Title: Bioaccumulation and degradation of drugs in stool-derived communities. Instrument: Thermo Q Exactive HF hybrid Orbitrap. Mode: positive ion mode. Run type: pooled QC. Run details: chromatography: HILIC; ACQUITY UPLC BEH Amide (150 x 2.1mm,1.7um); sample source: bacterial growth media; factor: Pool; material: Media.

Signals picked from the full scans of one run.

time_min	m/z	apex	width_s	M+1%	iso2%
1.85	409.245	4.5e6	5	24	-
1.85	214.119	2.2e6	3	-	-
1.85	103.810	1.1e6	2	-	-
1.85	285.160	1.1e6	2	-	-
1.85	311.150	9.8e5	3	-	-
1.85	156.102	9.7e5	3	-	-
1.85	154.990	9.2e5	19	-	-
1.85	243.145	5.3e5	4	-	-
1.85	272.160	4.1e5	5	-	-
1.85	101.060	3.9e5	4	-	-
1.86	85.076	3.8e6	3	-	-
1.86	208.181	1.3e6	3	-	-
1.86	111.092	7.7e5	13	-	-
1.86	311.106	6.5e5	3	-	-
1.86	213.160	4.7e5	1	-	-
1.86	179.118	4.6e5	3	-	-
1.86	158.154	4.4e5	16	-	-
1.86	287.889	3.9e5	3	-	-
1.86	212.092	3.7e5	4	-	-
1.87	156.077	4.6e6	3	5	-
1.87	200.996	5.4e5	8	-	-
1.87	170.092	5.1e5	2	-	-
1.87	128.082	4.1e5	2	-	-
1.87	89.507	3.7e5	5	-	-
1.87	230.102	3.6e6	4	12	-
1.87	186.076	2.3e6	3	-	-
1.87	747.371	1.8e6	5	56	-
1.87	180.102	1.5e6	3	-	-
1.87	390.176	1.0e6	3	-	-
1.87	272.128	7.2e5	2	-	-
1.87	212.074	3.9e5	11	-	-
1.87	510.293	3.7e5	4	-	-
1.88	197.129	3.4e6	3	10	-
1.88	158.093	1.5e6	3	-	-
1.88	142.123	1.4e6	6	-	-
1.88	469.266	5.9e5	3	-	-
1.88	487.276	5.2e5	4	-	-
1.88	313.212	5.0e5	3	-	-
1.88	224.012	4.4e5	10	-	-
1.88	118.123	3.7e5	10	-	-
1.88	123.092	3.5e5	6	-	-
1.89	153.102	4.4e6	7	9	-
1.89	151.075	2.5e6	2	9	-
1.89	168.102	2.2e6	3	-	-
1.89	231.134	9.4e5	8	-	-
1.89	392.255	9.2e5	2	-	-
1.89	164.136	6.9e5	32	-	-
1.89	181.988	6.7e5	24	-	-
1.89	89.116	6.3e5	11	-	-
1.89	198.113	5.6e5	3	-	-
1.89	413.240	4.3e5	5	-	-
1.89	307.144	4.1e5	3	-	-
1.89	244.202	3.7e5	2	-	-
1.89	328.187	3.5e5	5	-	-
1.89	90.055	1.6e6	3	-	-
1.89	220.108	6.8e5	2	-	-
1.89	181.097	3.4e5	5	-	-
1.90	264.113	1.2e6	2	-	-
1.90	378.239	8.1e5	5	-	-
1.90	86.060	7.6e5	6	-	-
1.90	293.113	7.2e5	2	-	-
1.90	489.308	6.1e5	4	33	-
1.90	416.323	5.8e5	4	-	-
1.90	310.213	4.9e5	4	-	-
1.90	331.198	4.0e5	4	-	-
1.90	354.166	3.8e5	5	-	-
1.90	651.371	3.6e5	3	-	-
1.91	275.103	1.3e6	3	15	-
1.91	182.081	7.0e5	4	-	-
1.91	305.150	6.7e5	3	-	-
1.91	219.113	6.1e5	5	-	-
1.91	457.339	6.1e5	4	-	-
1.91	129.066	3.4e5	6	-	-
1.92	505.230	1.8e6	3	24	-
1.92	237.160	1.5e6	4	-	-
1.92	155.082	1.1e6	3	-	-
1.92	271.144	7.8e5	3	-	-
1.92	542.283	7.8e5	3	34	-
1.92	347.197	6.4e5	3	-	-
1.92	382.183	4.9e5	3	-	-
1.92	590.284	4.5e5	3	-	-
1.92	520.241	4.2e5	3	-	-
1.92	503.253	3.9e5	3	-	-
1.92	331.002	3.8e5	24	-	-
1.92	239.150	3.7e5	4	-	-
1.92	372.225	3.6e5	3	-	-
1.92	273.160	4.2e6	2	16	-
1.92	269.186	3.8e6	5	17	-
1.92	324.203	1.6e6	4	13	-
1.92	455.323	7.0e5	4	35	-
1.92	398.240	6.9e5	5	-	-
1.92	501.271	6.5e5	2	-	-
1.92	324.129	6.3e5	4	-	-
1.92	113.071	6.3e5	3	-	-
1.92	140.107	6.0e5	3	-	-
1.92	568.298	5.6e5	4	-	-
1.92	127.087	5.6e5	3	-	-
1.92	586.382	5.0e5	3	-	-
1.92	372.213	4.2e5	4	-	-
1.92	224.128	3.9e5	5	-	-
1.92	212.103	3.8e5	6	-	-
1.93	232.154	2.5e6	3	16	-
1.93	134.071	2.0e6	3	-	-
1.93	153.041	1.8e6	3	-	-
1.93	169.257	1.7e6	2	-	-
1.93	120.081	1.6e6	4	-	-
1.93	324.064	1.2e6	5	18	-
1.93	165.102	1.2e6	3	-	-
1.93	287.172	1.1e6	4	-	-
1.93	176.092	1.1e6	4	-	-
1.93	399.224	8.8e5	5	-	-
1.93	68.130	8.0e5	3	-	-
1.93	66.116	6.5e5	3	-	-
1.93	266.187	6.3e5	4	-	-
1.93	110.060	5.6e5	3	-	-
1.93	196.145	5.5e5	3	-	-
1.93	337.224	4.9e5	3	-	-
1.93	202.180	4.6e5	3	-	-
1.93	312.130	4.1e5	3	-	-
1.93	581.366	3.9e5	3	-	-
1.93	225.160	3.8e5	7	-	-
1.93	431.265	3.8e5	5	-	-
1.93	84.126	3.7e5	3	-	-
1.94	130.098	4.1e6	2	-	-
1.94	365.182	3.4e6	3	15	-
1.94	507.282	1.7e6	3	29	-
1.94	203.049	8.7e5	4	-	-
1.94	133.072	7.0e5	3	-	-
1.94	511.149	6.1e5	3	-	-
1.94	188.139	4.7e5	3	-	-
1.94	275.139	4.7e5	5	-	-
1.94	141.066	4.7e5	5	-	-
1.94	79.019	4.1e5	5	-	-
1.94	222.171	3.7e6	3	12	-
1.94	205.064	1.9e6	3	-	-
1.94	427.219	1.7e6	3	18	-
1.94	264.134	1.6e6	5	-	-
1.94	479.262	1.2e6	2	-	-
1.94	270.145	1.1e6	3	-	-
1.94	366.202	9.0e5	3	-	-
1.94	329.043	8.9e5	5	-	-
1.94	62.787	7.3e5	2	-	-
1.94	211.108	6.0e5	5	-	-
1.94	370.070	5.6e5	5	-	-
1.94	62.788	5.3e5	2	-	-
1.94	146.129	4.9e5	2	-	-
1.94	406.198	4.9e5	3	-	-
1.94	573.304	4.5e5	2	-	-
1.94	307.132	4.5e5	4	-	-
1.94	259.144	4.3e5	5	-	-
1.94	322.188	4.2e5	2	-	-
1.95	138.091	4.2e6	3	7	-
1.95	473.276	3.8e6	3	25	-
1.95	303.170	2.3e6	5	21	-
1.95	221.103	1.5e6	2	-	-
1.95	223.144	8.5e5	3	-	-
1.95	194.129	7.2e5	3	-	-
1.95	479.212	6.9e5	3	25	-
1.95	641.329	4.7e5	2	-	-
1.95	166.086	4.6e5	5	-	-
1.95	701.387	4.0e5	3	59	-
1.95	339.167	4.0e5	4	-	-
1.95	228.134	4.0e5	3	-	-
1.95	265.118	3.8e5	6	-	-
1.96	125.071	4.1e6	4	7	-
1.96	544.241	2.2e6	2	30	-
1.96	262.098	1.7e6	2	16	-
1.96	392.255	1.3e6	3	19	-
1.96	242.186	1.2e6	2	-	-
1.96	475.293	1.0e6	4	-	-
1.96	239.139	9.9e5	3	-	-
1.96	295.129	9.5e5	3	-	-
1.96	604.335	9.4e5	2	42	-
1.96	115.087	5.7e5	3	-	-
1.96	572.366	5.5e5	3	-	-
1.96	261.124	5.5e5	4	-	-
1.96	275.160	4.9e5	8	-	-
1.96	574.287	3.8e5	3	-	-
1.96	631.252	3.7e5	2	-	-
1.96	342.181	3.6e5	4	-	-
1.96	203.103	2.4e6	4	9	-
1.96	172.108	2.3e6	2	-	-
1.96	310.202	2.0e6	2	14	-
1.96	151.087	1.0e6	3	-	-
1.96	60.058	6.7e5	9	-	-
1.96	230.187	6.3e5	2	-	-
1.96	193.097	5.8e5	5	-	-
1.96	160.133	5.5e5	5	-	-
1.96	248.140	5.2e5	7	-	-
1.96	443.323	5.1e5	5	-	-
1.96	245.129	5.1e5	3	-	-
1.96	114.055	4.5e5	5	-	-
1.96	428.251	3.6e5	3	-	-
1.96	330.181	3.6e5	2	-	-
1.97	175.087	2.0e6	2	-	-
1.97	60.064	1.8e6	9	-	-
1.97	239.176	1.6e6	2	17	-
1.97	184.097	6.6e5	2	-	-
1.97	318.218	5.6e5	2	-	-
1.97	283.129	5.1e5	3	-	-
